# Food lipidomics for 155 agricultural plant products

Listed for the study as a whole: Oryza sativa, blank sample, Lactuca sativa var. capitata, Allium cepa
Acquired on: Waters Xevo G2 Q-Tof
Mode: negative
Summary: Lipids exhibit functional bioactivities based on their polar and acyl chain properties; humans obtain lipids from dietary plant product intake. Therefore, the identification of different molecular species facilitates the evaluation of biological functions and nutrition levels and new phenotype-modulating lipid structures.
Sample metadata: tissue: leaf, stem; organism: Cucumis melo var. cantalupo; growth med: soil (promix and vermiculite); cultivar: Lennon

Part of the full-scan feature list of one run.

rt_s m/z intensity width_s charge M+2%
402 866.674 3.0e2 2 - -
402 868.603 4.0e2 4 - -
402 320.720 3.8e2 4 - -
402 195.809 6.3e2 2 - -
402 938.536 4.8e2 3 - -
402 123.060 2.9e2 2 - -
403 854.676 3.4e2 2 - -
403 671.467 6.9e2 8 - -
403 799.673 2.4e2 1 - -
403 697.483 2.8e2 1 - -
403 125.041 2.0e2 2 - -
403 219.850 3.2e2 2 - -
404 136.051 3.4e2 1 - -
404 150.068 2.2e2 1 - -
405 868.664 5.5e2 2 - -
405 849.592 2.3e2 1 - -
405 1007.786 2.0e2 3 - -
405 195.814 5.7e2 2 - -
405 534.495 3.4e2 5 - -
405 951.518 4.1e2 2 - -
405 134.895 2.2e2 3 - -
406 754.426 4.0e2 1 - -
406 848.606 2.4e2 4 - -
406 1441.908 3.8e2 3 - -
406 146.878 2.2e2 2 - -
406 1418.907 2.0e2 3 - -
406 881.682 5.4e2 4 - -
406 195.809 4.8e2 2 - -
406 199.803 3.8e2 4 - -
406 159.976 4.6e2 2 - -
406 732.443 2.9e2 5 - -
406 854.673 2.7e2 1 - -
407 124.052 2.5e2 2 - -
407 136.047 2.0e2 4 - -
407 937.538 4.2e2 3 - -
407 106.039 2.3e2 2 - -
407 1447.930 2.5e2 2 - -
408 159.984 3.2e2 3 - -
408 938.528 2.9e2 5 - -
408 533.501 5.6e2 2 - -
408 134.037 2.9e2 4 - -
408 697.477 2.3e2 2 - -
408 800.534 2.0e2 2 - -
408 695.469 6.2e2 7 - -
408 1420.936 3.8e2 3 - -
409 110.042 4.0e2 1 - -
409 148.056 3.5e2 3 - -
409 123.056 5.0e2 3 - -
409 694.450 3.1e2 2 - -
410 142.882 2.7e2 3 - -
410 1033.791 4.2e2 4 1 -
410 1421.923 3.2e2 3 - -
410 125.035 2.6e2 2 - -
410 734.454 2.1e2 3 - -
410 771.682 1.9e2 2 - -
411 697.491 3.1e2 2 - -
411 1447.940 2.9e2 2 - -
411 533.495 5.2e2 4 - -
411 221.843 3.6e2 3 - -
411 299.202 5.9e2 4 - -
411 1035.787 4.8e2 2 - -
411 320.708 2.9e2 1 - -
411 1419.931 6.1e2 5 - -
411 1443.925 3.8e2 2 - -
412 199.805 3.8e2 3 - -
412 124.052 2.4e2 2 - -
412 195.812 6.8e2 6 - -
412 939.516 2.1e2 2 - -
412 551.541 2.9e2 2 - -
412 101.935 2.8e2 3 - -
412 754.429 2.0e2 2 - -
412 868.662 3.3e2 2 - -
412 1421.936 2.5e2 5 - -
413 1447.959 4.1e2 5 - -
413 106.042 2.5e2 6 - -
413 121.041 2.4e2 9 - -
413 255.822 2.2e2 2 - -
413 159.977 3.0e2 6 - -
413 670.453 5.6e2 4 - -
413 937.534 5.4e2 2 - -
414 136.052 3.0e2 6 - -
414 144.883 3.6e2 2 - -
414 754.444 2.9e2 3 - -
414 1442.917 2.4e2 3 - -
414 865.620 2.7e2 1 - -
415 925.615 3.0e2 2 - -
415 112.987 3.3e2 2 - -
415 107.024 3.0e2 1 - -
415 243.901 2.6e2 2 - -
415 691.428 5.4e2 4 - -
415 695.478 2.8e2 4 - -
415 150.069 2.4e2 5 - -
415 870.622 2.2e2 5 - -
416 1420.929 4.0e2 5 - -
416 1467.918 2.5e2 2 - -
416 159.064 2.3e2 2 - -
416 169.880 2.1e2 3 - -
416 696.456 2.9e2 2 - -
416 199.809 4.4e2 3 - -
416 533.498 4.0e2 2 - -
416 694.459 3.8e2 4 - -
416 880.686 2.6e2 2 - -
416 157.932 1.9e2 4 - -
417 1447.971 4.3e2 3 1 -
417 320.715 2.5e2 6 - -
417 699.495 1.9e2 2 - -
417 299.203 3.5e2 4 - -
418 187.940 3.2e2 2 - -
418 124.052 2.0e2 3 - -
418 199.803 3.6e2 2 - -
418 692.444 3.1e2 6 - -
418 144.884 2.7e2 2 - -
418 123.058 4.1e2 1 - -
418 1420.919 3.6e2 1 - -
418 137.011 2.3e2 4 - -
418 144.922 2.0e2 1 - -
419 937.534 5.5e2 2 - -
419 142.884 2.6e2 2 - -
419 110.043 2.4e2 2 - -
419 695.468 4.8e2 3 1 -
419 146.965 3.5e2 2 - -
419 864.638 2.7e2 2 - -
419 939.546 2.4e2 4 - -
419 951.518 2.0e2 2 - -
419 756.451 1.9e2 2 - -
420 1422.963 3.3e2 2 - -
420 122.037 2.0e2 2 - -
420 144.886 3.2e2 1 - -
420 1420.943 2.4e2 2 - -
420 697.479 2.3e2 3 - -
420 1446.962 5.6e2 8 - -
420 1443.950 3.1e2 4 - -
420 1444.933 2.2e2 3 - -
420 1060.813 1.9e2 3 - -
421 939.532 2.3e2 3 - -
422 1421.950 5.1e2 2 - -
422 937.552 3.7e2 2 - -
422 123.059 1.9e2 2 - -
422 1447.953 3.6e2 5 - -
422 672.464 2.4e2 3 - -
422 1419.922 1.9e2 2 - -
422 883.704 6.3e2 3 1 -
422 299.201 4.9e2 2 - -
423 322.715 3.4e2 5 - -
423 938.538 3.2e2 6 - -
423 870.632 2.5e2 1 - -
423 672.473 3.9e2 6 - -
423 670.457 6.0e2 2 - -
423 195.809 5.6e2 2 - -
423 219.846 4.6e2 2 - -
423 134.036 2.6e2 2 - -
424 144.883 5.4e2 1 - -
424 199.803 5.2e2 2 - -
424 320.718 3.2e2 3 - -
424 695.458 2.9e2 3 - -
424 732.452 2.9e2 2 - -
425 694.449 3.7e2 3 - -
425 697.496 2.8e2 1 - -
425 106.040 2.6e2 2 - -
425 322.714 3.6e2 3 - -
425 615.540 2.8e2 3 - -
425 793.619 1.9e2 2 - -
426 148.056 2.0e2 2 - -
426 937.551 3.8e2 2 - -
426 1422.959 3.8e2 9 - -
426 670.468 3.4e2 3 - -
426 951.514 2.4e2 4 - -
426 144.882 2.3e2 2 - -
426 1445.952 4.3e2 1 - -
426 134.037 2.4e2 2 - -
426 136.051 3.2e2 5 - -
426 144.886 2.9e2 3 - -
426 796.632 2.9e2 3 - -
426 673.476 2.3e2 1 - -
427 148.053 2.2e2 2 - -
427 257.820 2.0e2 2 - -
427 1421.964 6.2e2 1 - -
427 757.449 1.9e2 2 - -
427 693.455 7.1e2 3 - -
427 320.722 5.4e2 1 - -
428 1037.810 2.1e2 4 - -
428 695.469 6.5e2 4 - -
428 322.720 2.6e2 3 - -
428 1444.939 2.6e2 2 - -
428 952.517 2.4e2 2 - -
429 494.503 2.7e2 2 - -
429 134.033 2.4e2 1 - -
429 107.026 2.0e2 2 - -
429 182.835 1.9e2 2 - -
429 938.539 4.8e2 3 - -
429 756.439 3.1e2 1 - -
429 1446.931 5.5e2 1 - -
429 691.445 5.1e2 5 1 -
429 882.685 2.1e2 1 - -
430 101.935 3.0e2 2 - -
430 121.042 2.1e2 3 - -
430 322.718 2.4e2 2 - -
430 130.041 2.3e2 3 - -
430 146.964 2.0e2 4 - -
431 300.204 2.0e2 1 - -
431 123.057 3.2e2 3 - -
431 754.432 4.6e2 3 1 -
431 134.036 2.7e2 4 - -
432 1445.957 6.3e2 3 - -
432 243.899 3.4e2 1 - -
432 692.442 3.8e2 3 - -
432 107.026 2.8e2 2 - -
433 320.718 3.1e2 3 - -
433 144.923 2.6e2 2 - -
433 299.204 6.5e2 11 - -
433 159.973 4.4e2 2 - -
433 106.039 1.9e2 3 - -
434 561.528 5.7e2 5 - -
434 219.848 4.2e2 5 - -
434 699.502 2.0e2 4 - -
434 485.287 2.1e2 3 - -
434 896.704 2.1e2 2 - -
434 691.437 4.8e2 6 - -
434 121.040 2.2e2 5 - -
434 199.806 6.2e2 9 - -
434 243.956 2.0e2 2 - -
435 670.456 6.3e2 9 - -
435 102.933 1.9e2 2 - -
435 1446.952 2.0e2 4 - -
435 695.457 5.1e2 4 1 -
435 130.039 2.2e2 2 - -
435 1397.971 2.1e2 3 - -
436 695.471 5.8e2 2 - -
436 1424.963 2.1e2 5 - -
436 124.055 1.9e2 2 - -
436 1445.963 3.2e2 2 - -
436 692.444 3.1e2 1 - -
436 754.436 2.4e2 3 - -
436 146.967 2.0e2 3 - -
436 1447.956 5.2e2 4 - -
436 142.886 3.2e2 3 - -
436 1423.984 2.2e2 3 - -
436 693.454 7.1e2 12 - -
436 938.549 4.0e2 5 - -
437 322.713 5.2e2 3 - -
437 732.455 2.8e2 4 - -
437 939.532 2.4e2 3 - -
437 106.041 2.3e2 2 - -
437 148.053 2.7e2 3 - -
437 159.977 2.1e2 2 - -
437 299.199 6.3e2 1 - -
437 199.808 5.3e2 3 - -
437 1422.944 4.4e2 2 - -
437 951.519 2.6e2 4 - -
439 1445.938 5.5e2 2 - -
439 1397.944 2.6e2 3 - -
439 485.276 2.5e2 2 - -
439 754.427 2.5e2 3 - -
439 134.036 2.5e2 1 - -
440 1447.977 2.6e2 5 - -
440 756.455 2.5e2 3 - -
440 1446.945 2.2e2 3 - -
440 159.979 3.9e2 2 - -
440 221.846 3.3e2 3 - -
440 672.473 2.8e2 2 - -
440 1449.989 2.5e2 3 - -
440 127.051 1.9e2 2 - -
440 691.429 4.7e2 2 - -
440 144.881 4.2e2 2 - -
441 299.205 5.3e2 4 - -
441 691.437 5.2e2 2 - -
441 107.026 3.5e2 2 - -
441 732.443 2.0e2 5 - -
441 694.450 6.5e2 3 - -
441 938.541 3.7e2 2 - -
441 137.012 2.4e2 2 - -
441 106.042 2.2e2 2 - -
441 136.051 1.9e2 2 - -
442 696.467 3.0e2 3 - -
442 257.820 2.3e2 2 - -
442 673.480 2.3e2 2 - -
442 791.419 1.9e2 3 - -
442 1451.991 2.7e2 2 - -
442 755.424 2.2e2 3 - -
443 219.847 3.5e2 2 - -
443 1423.953 3.0e2 3 - -
443 146.968 2.3e2 2 - -
443 508.525 7.3e2 3 - -
443 561.517 3.7e2 1 - -
443 756.447 2.7e2 2 - -
443 1448.963 2.1e2 2 - -
443 691.434 5.4e2 4 1 -
443 951.511 2.3e2 5 - -
444 754.438 3.1e2 3 - -
444 101.935 2.9e2 3 - -
444 693.453 6.8e2 4 - -
444 938.536 4.7e2 2 - -
444 199.803 4.2e2 5 - -
444 136.053 3.2e2 2 - -
445 162.839 2.7e2 1 - -
445 157.934 4.3e2 2 - -
445 754.420 3.1e2 2 - -
445 142.884 4.0e2 5 - -
445 561.527 3.0e2 2 - -
445 938.554 2.2e2 2 - -
446 670.469 3.7e2 2 - -
446 110.036 3.5e2 2 - -
446 937.523 4.8e2 3 - -
446 800.536 3.6e2 2 - -
446 159.976 2.6e2 5 - -
446 1397.927 2.3e2 4 - -
446 320.726 2.2e2 2 - -
447 1445.953 2.1e2 4 - -
447 199.807 5.9e2 1 - -
447 187.941 2.5e2 2 - -
447 673.481 1.9e2 3 - -
447 754.447 2.5e2 2 - -
447 693.444 5.9e2 1 - -
447 134.032 3.2e2 2 - -
447 300.204 2.4e2 3 - -
448 756.444 2.4e2 2 - -
448 670.455 5.2e2 8 - -
448 1447.948 3.2e2 3 - -
448 672.473 4.0e2 4 - -
448 121.042 3.2e2 1 - -
448 756.470 2.2e2 2 - -
448 138.023 2.0e2 1 - -
448 221.844 2.3e2 3 - -
449 695.470 5.4e2 5 - -
449 938.526 4.2e2 4 - -
449 754.433 3.4e2 3 - -
449 910.721 2.4e2 2 - -
449 134.897 1.9e2 4 - -
449 219.845 4.6e2 1 - -
449 938.542 3.4e2 3 - -
449 107.024 2.4e2 2 - -
449 144.882 4.2e2 6 - -
449 672.462 3.4e2 3 - -
449 1451.005 2.6e2 2 - -
449 162.839 2.5e2 3 - -
449 134.039 2.0e2 3 - -
449 123.059 2.4e2 2 - -
450 1447.978 2.7e2 2 - -
450 732.448 2.6e2 2 - -
451 952.535 4.6e2 2 - -
451 322.716 2.6e2 3 - -
451 1449.980 2.4e2 3 - -
451 758.477 2.0e2 4 - -
451 697.483 4.7e2 2 - -
451 324.715 3.2e2 3 - -
451 136.052 2.2e2 4 - -
451 221.838 2.1e2 2 - -
451 142.883 3.5e2 6 - -
451 231.933 2.4e2 3 - -
452 299.201 6.1e2 2 - -
452 101.934 3.7e2 2 - -
452 124.052 3.4e2 2 - -
452 734.453 2.0e2 2 - -
452 755.428 2.9e2 2 - -
452 226.892 2.2e2 2 - -
452 106.042 2.1e2 4 - -
452 137.031 2.0e2 2 - -
453 944.776 2.3e2 1 - -
453 756.445 2.7e2 2 - -
453 221.841 2.4e2 1 - -
453 157.935 2.2e2 1 - -
453 199.803 4.5e2 1 - -
454 136.046 3.8e2 2 - -
454 754.423 2.5e2 3 - -
454 1450.010 2.3e2 1 - -
454 109.045 4.0e2 2 - -
454 692.439 3.4e2 2 - -
454 951.513 3.1e2 3 - -
454 324.716 2.2e2 2 - -
454 101.930 2.0e2 4 - -
455 670.461 6.1e2 3 - -
455 939.536 2.7e2 4 - -
455 134.036 3.9e2 2 - -
455 123.057 3.3e2 4 - -
455 107.026 2.2e2 2 - -
455 124.051 2.4e2 1 - -
455 159.977 2.8e2 2 - -
456 952.518 4.0e2 2 - -
456 320.717 2.8e2 1 - -
456 300.208 3.1e2 3 - -
456 121.042 3.1e2 2 - -
456 868.611 2.3e2 2 - -
456 734.462 2.1e2 5 - -
457 101.936 2.5e2 5 - -
457 951.509 2.7e2 2 - -
457 134.034 3.1e2 3 - -
457 691.439 7.1e2 7 - -
457 134.890 2.7e2 2 - -
457 142.886 2.1e2 2 - -
457 324.712 2.0e2 6 - -
458 221.841 4.7e2 2 - -
458 1525.147 2.0e2 3 - -
458 146.965 3.1e2 4 - -
458 536.443 2.9e2 3 - -
458 136.051 2.2e2 1 - -
458 255.828 1.9e2 1 - -
458 536.431 3.2e2 3 - -
458 106.040 3.1e2 3 - -
459 694.453 5.2e2 3 - -
459 430.624 4.8e2 2 - -
